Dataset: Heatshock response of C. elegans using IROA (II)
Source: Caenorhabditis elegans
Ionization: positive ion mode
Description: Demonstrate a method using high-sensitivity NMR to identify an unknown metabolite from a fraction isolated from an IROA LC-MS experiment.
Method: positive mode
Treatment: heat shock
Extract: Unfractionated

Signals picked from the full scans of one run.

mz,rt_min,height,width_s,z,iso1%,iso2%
99.0441,1.10,9.6e5,13,-,-,-
307.1023,1.10,9.3e5,5,-,-,-
205.0899,1.10,8.7e5,13,-,-,-
129.0549,1.10,6.9e5,7,-,-,-
204.0261,1.12,7.4e6,5,-,-,-
175.1077,1.12,4.7e6,9,-,-,-
198.0777,1.12,4.6e6,4,-,-,-
182.1312,1.12,3.2e6,7,-,-,-
205.1007,1.12,3.0e6,6,-,-,-
204.0347,1.12,2.8e6,5,-,-,-
200.0879,1.12,2.5e6,5,-,-,-
362.0968,1.12,2.4e6,6,2,30,-
180.1243,1.12,2.1e6,7,-,-,-
370.0831,1.12,2.1e6,6,1,22,-
222.9977,1.12,1.9e6,4,-,-,-
259.0811,1.12,1.6e6,6,-,-,-
541.1419,1.12,1.1e6,4,-,-,-
211.5522,1.12,1.1e6,5,-,-,-
103.0390,1.12,1.1e6,13,-,-,-
140.9947,1.12,9.6e5,4,-,-,-
198.0579,1.13,3.0e6,9,-,-,-
206.0826,1.13,2.5e6,9,-,-,-
199.0612,1.13,1.3e6,9,-,-,-
200.0440,1.15,3.0e6,6,-,-,-
443.0483,1.15,2.1e6,6,-,-,-
191.0389,1.15,1.9e6,6,-,-,-
397.0427,1.15,1.3e6,6,-,-,-
427.0761,1.15,9.7e5,5,-,-,-
275.9927,1.15,5.3e5,4,-,-,-
198.1151,1.17,2.8e6,5,-,-,-
206.1432,1.17,2.3e6,5,-,-,-
132.0656,1.17,2.1e6,6,-,-,-
176.1111,1.17,1.7e6,11,-,-,-
206.1951,1.17,1.7e6,9,-,-,-
205.1398,1.17,1.5e6,9,-,-,-
206.0944,1.17,1.4e6,7,-,-,-
199.1186,1.17,1.3e6,5,-,-,-
198.0679,1.17,1.2e6,6,-,-,-
175.1635,1.17,7.3e5,37,-,-,-
136.0790,1.17,5.4e5,4,-,-,-
